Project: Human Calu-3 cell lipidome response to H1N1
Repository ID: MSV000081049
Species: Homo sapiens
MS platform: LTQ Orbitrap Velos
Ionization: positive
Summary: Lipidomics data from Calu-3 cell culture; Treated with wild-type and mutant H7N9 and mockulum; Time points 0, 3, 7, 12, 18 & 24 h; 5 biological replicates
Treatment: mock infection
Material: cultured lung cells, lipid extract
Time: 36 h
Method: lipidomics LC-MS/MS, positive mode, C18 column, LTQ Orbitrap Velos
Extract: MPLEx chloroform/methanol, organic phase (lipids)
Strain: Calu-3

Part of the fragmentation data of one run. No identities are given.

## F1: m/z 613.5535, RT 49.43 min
157.116 ... 8; 159.092 ... 4; 171.150 ... 11; 183.160 ... 7; 185.125 ... 6; 187.174 ... 8; 199.201 ... 6; 203.154 ... 26; 213.238 ... 4; 227.214 ... 7; 241.235 ... 9; 253.293 ... 12; 269.194 ... 100; 271.218 ... 15; 287.198 ... 30; 291.350 ... 5; 309.370 ... 19; 327.341 ... 10; 343.347 ... 10; 345.272 ... 6; 381.417 ... 10; 521.674 ... 5

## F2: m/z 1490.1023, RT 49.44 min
706.609 ... 73; 707.613 ... 72; 708.593 ... 12; 720.606 ... 11; 721.634 ... 11; 782.651 ... 80; 783.631 ... 100; 784.626 ... 23; 796.648 ... 12; 797.660 ... 15; 798.659 ... 3; 889.666 ... 3; 890.674 ... 5; 965.672 ... 3; 966.689 ... 7; 967.629 ... 3; 1430.134 ... 6; 1431.091 ... 4

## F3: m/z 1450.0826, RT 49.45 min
691.675 ... 4; 704.695 ... 3; 706.592 ... 98; 707.591 ... 3; 718.644 ... 2; 720.632 ... 11; 728.560 ... 3; 741.627 ... 4; 742.537 ... 4; 743.778 ... 7; 744.633 ... 100; 745.571 ... 4; 746.807 ... 5; 758.694 ... 14; 889.699 ... 3; 927.729 ... 9; 928.835 ... 4; 929.746 ... 4; 930.571 ... 4; 1096.498 ... 5; 1391.076 ... 7

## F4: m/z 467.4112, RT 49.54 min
155.160 ... 80; 313.181 ... 55; 338.121 ... 35; 344.415 ... 86; 385.195 ... 27; 395.227 ... 61; 411.232 ... 42; 449.407 ... 100; 450.281 ... 26; 452.412 ... 39

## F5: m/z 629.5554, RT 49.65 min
131.086 ... 2; 157.171 ... 3; 187.074 ... 3; 234.162 ... 2; 263.166 ... 2; 271.331 ... 14; 273.313 ... 4; 289.318 ... 4; 291.269 ... 2; 309.222 ... 3; 339.402 ... 13; 341.354 ... 100; 342.103 ... 3; 345.314 ... 13; 347.231 ... 3; 361.281 ... 3; 365.349 ... 6; 369.435 ... 2; 573.515 ... 4; 629.550 ... 49

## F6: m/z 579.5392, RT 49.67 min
123.159 ... 10; 137.150 ... 15; 151.177 ... 6; 165.162 ... 8; 221.127 ... 7; 239.221 ... 100; 240.237 ... 7; 249.213 ... 10; 266.290 ... 8; 267.245 ... 83; 268.301 ... 11; 313.321 ... 5; 342.339 ... 7; 351.380 ... 5; 489.804 ... 5; 560.918 ... 5; 561.735 ... 16

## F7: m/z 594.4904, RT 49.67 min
104.107 ... 100; 125.000 ... 4; 184.073 ... 20; 594.485 ... 54

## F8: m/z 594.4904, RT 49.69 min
136.112 ... 46; 224.151 ... 28; 252.261 ... 50; 264.274 ... 27; 267.253 ... 34; 331.860 ... 27; 343.370 ... 70; 364.396 ... 85; 366.268 ... 54; 369.118 ... 100; 399.282 ... 56; 407.324 ... 76; 411.341 ... 61; 412.494 ... 26; 482.371 ... 59; 499.359 ... 52; 502.109 ... 32; 513.308 ... 81; 525.706 ... 35; 551.547 ... 48; 577.738 ... 95; 578.624 ... 73

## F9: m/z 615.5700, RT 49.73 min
163.155 ... 55; 167.138 ... 36; 214.106 ... 39; 287.332 ... 16; 307.371 ... 100; 436.949 ... 96; 590.553 ... 16; 597.847 ... 30

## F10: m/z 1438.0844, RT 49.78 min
706.569 ... 94; 707.612 ... 2; 720.604 ... 11; 732.613 ... 100; 733.389 ... 4; 746.570 ... 15; 889.677 ... 6; 915.679 ... 6; 1379.068 ... 5

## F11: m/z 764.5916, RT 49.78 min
91.054 ... 4; 93.070 ... 4; 95.085 ... 4; 105.070 ... 3; 107.086 ... 2; 109.102 ... 3; 119.085 ... 3; 121.101 ... 4; 124.999 ... 2; 131.085 ... 4; 133.101 ... 2; 135.117 ... 3; 159.117 ... 2; 184.073 ... 100; 265.252 ... 3; 326.161 ... 2; 337.274 ... 3; 339.289 ... 15; 623.502 ... 12; 666.459 ... 19

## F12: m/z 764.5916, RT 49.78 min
184.019 ... 5; 579.583 ... 4; 623.560 ... 100; 666.493 ... 13; 706.552 ... 29

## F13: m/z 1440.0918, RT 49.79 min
706.651 ... 83; 707.610 ... 83; 708.600 ... 20; 720.611 ... 11; 721.635 ... 12; 722.604 ... 3; 732.648 ... 81; 733.626 ... 100; 734.613 ... 24; 746.579 ... 9; 747.599 ... 14; 748.513 ... 5; 889.732 ... 5; 890.667 ... 5; 891.712 ... 2; 915.700 ... 3; 916.728 ... 8; 917.723 ... 3; 1380.113 ... 6; 1381.161 ... 4

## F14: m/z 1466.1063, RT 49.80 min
732.650 ... 83; 733.605 ... 100; 734.603 ... 27; 746.617 ... 13; 747.633 ... 15; 748.618 ... 4; 915.686 ... 5; 916.676 ... 7; 917.742 ... 2; 1406.175 ... 4; 1407.087 ... 3

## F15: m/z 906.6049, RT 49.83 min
192.137 ... 5; 228.890 ... 10; 250.270 ... 14; 307.154 ... 18; 326.257 ... 34; 331.263 ... 8; 341.041 ... 7; 388.147 ... 6; 429.159 ... 48; 478.420 ... 12; 504.448 ... 12; 603.443 ... 12; 664.511 ... 11; 677.311 ... 6; 706.144 ... 3; 814.526 ... 14; 832.075 ... 4; 846.536 ... 85; 847.779 ... 100; 874.472 ... 21; 888.669 ... 89

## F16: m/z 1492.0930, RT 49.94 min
706.578 ... 7; 707.559 ... 10; 708.509 ... 7; 732.614 ... 99; 733.699 ... 27; 734.597 ... 9; 735.581 ... 23; 746.583 ... 17; 747.617 ... 6; 756.614 ... 9; 757.611 ... 12; 758.701 ... 24; 759.651 ... 45; 760.660 ... 100; 772.444 ... 5; 773.714 ... 6; 774.590 ... 15; 782.746 ... 6; 784.647 ... 19; 786.503 ... 5; 915.602 ... 9; 1433.188 ... 12

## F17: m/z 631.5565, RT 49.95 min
272.218 ... 8; 273.248 ... 3; 341.278 ... 49; 342.284 ... 100; 343.313 ... 63; 346.317 ... 3

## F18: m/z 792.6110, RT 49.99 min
183.991 ... 74; 185.164 ... 4; 207.026 ... 3; 241.040 ... 5; 270.287 ... 4; 552.516 ... 6; 554.442 ... 4; 607.684 ... 5; 609.589 ... 21; 649.677 ... 4; 655.696 ... 4; 684.501 ... 5; 694.563 ... 8; 718.647 ... 3; 733.596 ... 100; 734.850 ... 8; 746.630 ... 10; 754.661 ... 5; 755.707 ... 3; 756.500 ... 5; 774.727 ... 4; 775.701 ... 12

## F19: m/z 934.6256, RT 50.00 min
286.997 ... 17; 349.089 ... 7; 461.198 ... 12; 552.266 ... 8; 601.787 ... 9; 627.443 ... 9; 629.481 ... 100; 630.267 ... 5; 669.580 ... 6; 674.682 ... 16; 687.784 ... 7; 733.701 ... 9; 748.595 ... 14; 751.574 ... 6; 754.871 ... 7; 812.645 ... 12; 874.659 ... 20; 881.818 ... 8; 891.050 ... 8; 902.226 ... 12; 903.713 ... 6; 916.974 ... 13

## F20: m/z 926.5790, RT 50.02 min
264.296 ... 23; 287.037 ... 13; 306.316 ... 14; 313.943 ... 16; 341.326 ... 19; 543.439 ... 13; 547.518 ... 13; 566.518 ... 14; 584.683 ... 26; 602.801 ... 36; 605.689 ... 15; 622.713 ... 12; 666.556 ... 73; 667.419 ... 16; 674.599 ... 17; 732.734 ... 100; 764.650 ... 29; 839.455 ... 16; 866.613 ... 11; 869.468 ... 15; 896.039 ... 23; 908.953 ... 22

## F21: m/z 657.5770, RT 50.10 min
175.130 ... 21; 201.254 ... 12; 204.112 ... 17; 208.106 ... 22; 210.135 ... 21; 255.265 ... 18; 267.290 ... 22; 297.166 ... 25; 307.352 ... 16; 315.171 ... 12; 331.309 ... 20; 337.321 ... 17; 341.397 ... 39; 342.325 ... 100; 343.329 ... 69; 344.308 ... 13; 366.095 ... 23; 371.432 ... 38; 372.333 ... 91; 373.228 ... 52; 507.607 ... 17; 583.907 ... 14

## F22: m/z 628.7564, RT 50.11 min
173.104 ... 2; 269.235 ... 2; 271.200 ... 8; 289.198 ... 7; 327.248 ... 3; 341.275 ... 100; 342.329 ... 27; 345.266 ... 4; 463.390 ... 2; 611.587 ... 3

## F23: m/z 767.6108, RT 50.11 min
95.086 ... 4; 98.984 ... 5; 109.101 ... 3; 121.101 ... 3; 125.000 ... 6; 135.117 ... 2; 137.000 ... 2; 155.010 ... 19; 184.073 ... 100; 185.077 ... 15; 211.037 ... 6

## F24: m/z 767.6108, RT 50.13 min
184.014 ... 28; 185.069 ... 6; 210.998 ... 4; 247.245 ... 3; 265.223 ... 7; 275.258 ... 3; 285.310 ... 3; 293.288 ... 7; 303.289 ... 5; 321.300 ... 2; 331.371 ... 7; 349.340 ... 3; 401.292 ... 3; 419.287 ... 3; 429.394 ... 3; 447.332 ... 3; 457.326 ... 2; 475.401 ... 2; 485.362 ... 3; 503.394 ... 4; 631.717 ... 21; 767.622 ... 100

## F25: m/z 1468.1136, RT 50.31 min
732.572 ... 38; 733.634 ... 91; 734.625 ... 100; 735.617 ... 58; 736.618 ... 18; 746.699 ... 5; 747.612 ... 12; 748.642 ... 16; 749.627 ... 8; 750.672 ... 3; 916.665 ... 5; 917.672 ... 5; 918.609 ... 5; 919.565 ... 2; 1408.070 ... 5; 1409.225 ... 6

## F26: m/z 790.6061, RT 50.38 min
184.048 ... 100; 208.026 ... 9; 252.172 ... 2; 265.266 ... 6; 442.356 ... 8; 486.158 ... 2; 508.432 ... 4; 522.364 ... 7; 526.394 ... 7; 550.304 ... 4; 562.560 ... 8; 603.589 ... 4; 604.517 ... 6; 605.693 ... 43; 610.873 ... 27; 628.701 ... 9; 649.650 ... 39; 690.483 ... 4; 692.563 ... 75; 719.774 ... 4; 731.980 ... 6; 747.894 ... 12

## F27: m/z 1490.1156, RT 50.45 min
732.590 ... 100; 733.618 ... 3; 746.679 ... 13; 756.532 ... 3; 757.721 ... 5; 758.593 ... 99; 772.579 ... 15; 915.607 ... 4; 941.648 ... 7; 1431.151 ... 6

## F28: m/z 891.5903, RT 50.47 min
518.975 ... 9; 527.291 ... 43; 610.126 ... 22; 631.658 ... 48; 634.513 ... 44; 729.635 ... 64; 753.601 ... 20; 873.663 ... 100

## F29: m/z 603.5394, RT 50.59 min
135.061 ... 13; 137.126 ... 10; 147.104 ... 6; 149.064 ... 16; 161.035 ... 6; 163.048 ... 13; 165.176 ... 5; 175.161 ... 9; 177.225 ... 7; 245.281 ... 16; 247.234 ... 20; 249.190 ... 9; 263.187 ... 52; 265.240 ... 100; 267.219 ... 32; 301.277 ... 10; 319.238 ... 82; 321.300 ... 24; 339.261 ... 22; 341.303 ... 47; 529.532 ... 34; 547.581 ... 16

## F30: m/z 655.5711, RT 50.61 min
315.293 ... 69; 323.394 ... 33; 329.377 ... 53; 339.195 ... 47; 341.408 ... 29; 342.278 ... 78; 371.260 ... 70; 428.882 ... 28; 493.768 ... 73; 546.502 ... 17; 555.498 ... 15; 596.273 ... 27; 635.589 ... 100; 639.195 ... 39

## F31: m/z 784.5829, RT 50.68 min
183.977 ... 100; 184.979 ... 27; 186.040 ... 7; 207.043 ... 4; 577.689 ... 2; 600.534 ... 2; 725.618 ... 11; 741.418 ... 2

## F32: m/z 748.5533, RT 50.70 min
183.982 ... 100; 197.981 ... 79; 382.343 ... 8; 410.446 ... 7; 465.353 ... 13; 517.363 ... 26; 566.517 ... 25; 623.606 ... 18; 624.807 ... 10; 649.350 ... 9; 650.633 ... 56; 688.733 ... 13; 705.046 ... 24; 731.400 ... 5; 742.670 ... 26

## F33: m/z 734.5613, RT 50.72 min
183.994 ... 100; 184.981 ... 31; 186.026 ... 12; 482.447 ... 3

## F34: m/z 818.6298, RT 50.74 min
184.035 ... 100; 185.114 ... 18; 485.692 ... 20; 503.125 ... 34; 526.356 ... 18; 534.386 ... 24; 552.409 ... 32; 605.804 ... 17; 611.684 ... 22; 612.560 ... 44; 633.820 ... 65; 635.501 ... 77; 650.683 ... 18; 662.298 ... 42; 694.657 ... 15; 720.527 ... 49; 755.901 ... 15; 758.768 ... 29; 759.650 ... 42; 762.556 ... 32; 780.660 ... 46; 802.657 ... 17

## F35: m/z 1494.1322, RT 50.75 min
732.571 ... 33; 733.642 ... 82; 734.597 ... 100; 735.710 ... 47; 736.653 ... 20; 746.644 ... 5; 747.580 ... 13; 748.686 ... 11; 749.670 ... 11; 758.628 ... 48; 759.614 ... 88; 760.599 ... 85; 761.592 ... 63; 762.619 ... 9; 772.751 ... 8; 773.642 ... 7; 774.735 ... 12; 775.666 ... 10; 917.922 ... 5; 943.706 ... 10; 1434.149 ... 5; 1435.236 ... 7

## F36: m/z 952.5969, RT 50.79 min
324.181 ... 29; 353.180 ... 11; 371.427 ... 11; 393.190 ... 22; 584.513 ... 18; 591.497 ... 13; 603.483 ... 15; 610.673 ... 54; 611.430 ... 18; 612.697 ... 42; 627.696 ... 15; 628.626 ... 100; 630.708 ... 15; 670.740 ... 13; 692.631 ... 59; 758.561 ... 13; 787.462 ... 26; 790.743 ... 39; 829.638 ... 12; 866.345 ... 22; 934.807 ... 48; 935.710 ... 27

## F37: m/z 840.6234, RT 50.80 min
109.102 ... 5; 121.101 ... 4; 184.073 ... 100; 266.062 ... 5; 316.086 ... 4; 334.758 ... 5; 341.300 ... 6; 404.021 ... 4; 445.728 ... 5; 461.008 ... 4; 476.314 ... 28; 479.977 ... 4; 504.347 ... 31; 558.306 ... 6; 591.859 ... 4; 655.566 ... 49; 677.113 ... 4; 780.539 ... 10

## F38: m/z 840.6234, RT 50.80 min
183.944 ... 32; 266.125 ... 9; 387.279 ... 15; 456.439 ... 6; 460.288 ... 9; 476.264 ... 100; 490.226 ... 19; 504.409 ... 72; 516.441 ... 11; 558.451 ... 16; 572.368 ... 8; 575.536 ... 10; 586.351 ... 15; 655.849 ... 26; 657.237 ... 12; 668.504 ... 11; 742.617 ... 39; 780.565 ... 49; 781.472 ... 35; 785.568 ... 16; 797.735 ... 19; 822.647 ... 55

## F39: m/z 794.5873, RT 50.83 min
183.987 ... 100; 185.041 ... 5; 186.042 ... 8; 229.255 ... 12; 335.209 ... 6; 351.411 ... 6; 358.435 ... 18; 402.237 ... 10; 476.153 ... 5; 503.393 ... 6; 509.315 ... 5; 511.356 ... 13; 534.769 ... 13; 535.420 ... 9; 565.712 ... 11; 602.578 ... 12; 611.645 ... 35; 612.558 ... 15; 614.623 ... 38; 632.666 ... 8; 735.493 ... 64; 736.539 ... 9

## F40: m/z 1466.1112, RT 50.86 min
706.647 ... 9; 707.610 ... 12; 708.643 ... 3; 732.624 ... 80; 733.615 ... 100; 734.613 ... 31; 746.657 ... 12; 747.652 ... 15; 748.662 ... 5; 758.620 ... 11; 759.631 ... 17; 760.655 ... 7; 773.661 ... 2; 818.744 ... 2; 915.757 ... 5; 916.712 ... 7; 917.738 ... 3; 942.658 ... 4; 943.773 ... 3; 1406.088 ... 4; 1407.204 ... 3

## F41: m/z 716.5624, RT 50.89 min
184.042 ... 29; 255.017 ... 3; 265.082 ... 6; 276.082 ... 3; 305.266 ... 4; 367.102 ... 2; 375.159 ... 4; 376.052 ... 7; 377.298 ... 100; 378.820 ... 3; 395.202 ... 8; 405.010 ... 5; 408.245 ... 7; 451.555 ... 2; 617.559 ... 7; 619.762 ... 9; 655.171 ... 7; 672.748 ... 6; 673.578 ... 27; 674.562 ... 5; 712.408 ... 3

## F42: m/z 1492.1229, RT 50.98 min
732.647 ... 62; 733.658 ... 100; 734.582 ... 30; 746.789 ... 12; 747.783 ... 24; 748.855 ... 2; 758.684 ... 77; 759.675 ... 95; 760.589 ... 22; 772.770 ... 13; 773.634 ... 16; 774.534 ... 7; 844.306 ... 5; 884.764 ... 2; 915.622 ... 5; 916.837 ... 5; 942.780 ... 3; 1433.180 ... 6

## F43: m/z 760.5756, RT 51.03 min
184.049 ... 100; 185.025 ... 28; 186.049 ... 11

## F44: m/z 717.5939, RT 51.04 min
184.011 ... 100; 184.995 ... 14; 700.724 ... 11

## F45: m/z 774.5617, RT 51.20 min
184.031 ... 100; 191.853 ... 14; 198.107 ... 18; 199.062 ... 38; 371.227 ... 14; 466.176 ... 6; 589.852 ... 13; 632.533 ... 16; 646.097 ... 7; 650.643 ... 34; 676.601 ... 54; 731.444 ... 32; 741.187 ... 8; 756.911 ... 18; 761.122 ... 24

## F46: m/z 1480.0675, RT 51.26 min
549.482 ... 4; 720.570 ... 67; 721.595 ... 85; 722.625 ... 18; 732.607 ... 6; 733.687 ... 6; 734.543 ... 8; 735.629 ... 12; 746.703 ... 5; 747.620 ... 8; 748.629 ... 5; 758.595 ... 98; 759.624 ... 100; 760.631 ... 26; 772.628 ... 16; 773.591 ... 17; 844.762 ... 4; 903.663 ... 7; 904.723 ... 5; 941.904 ... 8; 942.881 ... 9; 1420.122 ... 11

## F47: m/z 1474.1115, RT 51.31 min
707.574 ... 3; 714.677 ... 16; 715.623 ... 16; 716.601 ... 100; 717.258 ... 5; 729.853 ... 3; 730.744 ... 10; 732.725 ... 12; 742.722 ... 11; 758.616 ... 84; 759.630 ... 18; 760.683 ... 4; 766.571 ... 2; 772.672 ... 17; 773.712 ... 2; 899.819 ... 2; 941.711 ... 9; 1415.237 ... 4

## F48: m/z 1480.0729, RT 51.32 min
716.529 ... 21; 720.717 ... 63; 721.655 ... 100; 722.659 ... 89; 723.722 ... 35; 729.573 ... 11; 732.552 ... 14; 734.455 ... 47; 735.747 ... 11; 736.646 ... 20; 747.726 ... 14; 749.682 ... 34; 758.554 ... 36; 759.646 ... 82; 760.648 ... 91; 761.546 ... 57; 762.463 ... 13; 766.725 ... 23; 792.653 ... 15; 906.579 ... 10; 1102.831 ... 17; 1422.084 ... 22

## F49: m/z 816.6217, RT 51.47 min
184.099 ... 28; 185.045 ... 3; 380.453 ... 2; 452.261 ... 5; 479.437 ... 2; 531.329 ... 5; 603.628 ... 2; 605.589 ... 2; 629.545 ... 2; 631.664 ... 100; 675.673 ... 4; 718.651 ... 34; 727.688 ... 3; 757.666 ... 18; 758.661 ... 11; 773.499 ... 4; 797.771 ... 3; 799.053 ... 8

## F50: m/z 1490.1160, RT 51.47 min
732.623 ... 90; 733.648 ... 29; 746.654 ... 14; 747.665 ... 4; 758.651 ... 100; 759.644 ... 35; 772.624 ... 15; 773.610 ... 3; 915.736 ... 6; 916.740 ... 3; 941.685 ... 6; 942.787 ... 3; 1431.161 ... 4; 1432.199 ... 3

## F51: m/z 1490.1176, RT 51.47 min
732.546 ... 87; 746.684 ... 12; 758.578 ... 100; 772.639 ... 14; 915.638 ... 4; 941.633 ... 6; 1431.053 ... 6

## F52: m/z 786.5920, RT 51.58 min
183.963 ... 100; 184.994 ... 19; 185.989 ... 14; 449.254 ... 3; 503.262 ... 5; 506.427 ... 3; 521.392 ... 6; 688.631 ... 2; 727.463 ... 4; 786.602 ... 9

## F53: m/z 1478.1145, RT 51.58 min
718.670 ... 6; 719.624 ... 4; 720.599 ... 83; 732.582 ... 7; 733.983 ... 2; 734.608 ... 10; 746.658 ... 6; 758.594 ... 100; 759.587 ... 6; 760.587 ... 3; 772.610 ... 15; 903.537 ... 6; 941.654 ... 8; 1419.176 ... 5

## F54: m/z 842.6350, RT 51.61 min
184.079 ... 100; 190.010 ... 4; 207.022 ... 4; 213.072 ... 3; 476.575 ... 5; 477.395 ... 7; 479.551 ... 8; 502.593 ... 6; 504.410 ... 10; 552.401 ... 5; 556.512 ... 11; 585.247 ... 11; 588.379 ... 4; 648.114 ... 3; 659.793 ... 2; 670.594 ... 6; 782.771 ... 17; 783.604 ... 12; 824.842 ... 16

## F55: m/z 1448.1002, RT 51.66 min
690.536 ... 81; 704.563 ... 13; 716.600 ... 3; 758.597 ... 100; 772.628 ... 15; 873.621 ... 4; 941.696 ... 8; 1389.042 ... 5

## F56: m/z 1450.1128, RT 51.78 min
690.612 ... 74; 691.599 ... 74; 692.593 ... 20; 704.617 ... 9; 705.643 ... 12; 706.699 ... 2; 717.676 ... 2; 758.648 ... 83; 759.657 ... 100; 760.615 ... 22; 772.627 ... 14; 773.635 ... 15; 774.647 ... 4; 873.680 ... 5; 874.657 ... 4; 941.653 ... 6; 942.689 ... 10; 943.798 ... 2; 1390.094 ... 7; 1391.071 ... 5

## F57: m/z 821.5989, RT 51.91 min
93.920 ... 3; 183.957 ... 4; 184.073 ... 100; 185.077 ... 14; 186.077 ... 3; 221.068 ... 9; 223.238 ... 3; 373.299 ... 3; 503.994 ... 3; 638.425 ... 16; 723.541 ... 4; 765.380 ... 12; 782.753 ... 3

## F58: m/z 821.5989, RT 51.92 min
339.293 ... 12; 348.402 ... 8; 476.511 ... 17; 516.256 ... 3; 544.275 ... 8; 556.539 ... 10; 638.586 ... 87; 639.536 ... 53; 659.587 ... 18; 662.644 ... 9; 675.809 ... 4; 681.642 ... 4; 690.674 ... 7; 698.625 ... 15; 723.712 ... 33; 747.579 ... 10; 762.592 ... 35; 763.614 ... 100; 765.563 ... 70; 766.564 ... 19; 789.847 ... 6; 813.599 ... 28

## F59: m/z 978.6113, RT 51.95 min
262.264 ... 19; 321.199 ... 25; 332.923 ... 7; 341.236 ... 34; 505.428 ... 30; 543.361 ... 33; 626.196 ... 29; 892.576 ... 100; 934.718 ... 16; 960.627 ... 54

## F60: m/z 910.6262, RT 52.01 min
184.130 ... 13; 307.934 ... 7; 355.415 ... 14; 502.420 ... 23; 504.367 ... 18; 505.438 ... 8; 512.428 ... 13; 540.103 ... 17; 541.497 ... 7; 582.382 ... 13; 588.326 ... 24; 605.436 ... 9; 628.460 ... 33; 644.614 ... 10; 650.540 ... 8; 690.566 ... 11; 693.393 ... 11; 850.548 ... 100; 851.642 ... 19; 875.766 ... 10; 883.956 ... 7; 892.846 ... 13

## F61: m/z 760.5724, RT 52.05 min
184.015 ... 100; 184.999 ... 28; 186.003 ... 10

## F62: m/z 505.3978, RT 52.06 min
93.093 ... 45; 99.098 ... 48; 99.868 ... 42; 108.045 ... 67; 124.109 ... 39; 184.071 ... 47; 209.133 ... 39; 330.147 ... 45; 383.745 ... 43; 442.941 ... 39; 446.278 ... 100

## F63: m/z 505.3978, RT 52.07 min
283.193 ... 13; 325.697 ... 4; 351.100 ... 17; 417.032 ... 8; 445.223 ... 12; 446.320 ... 100; 447.223 ... 10
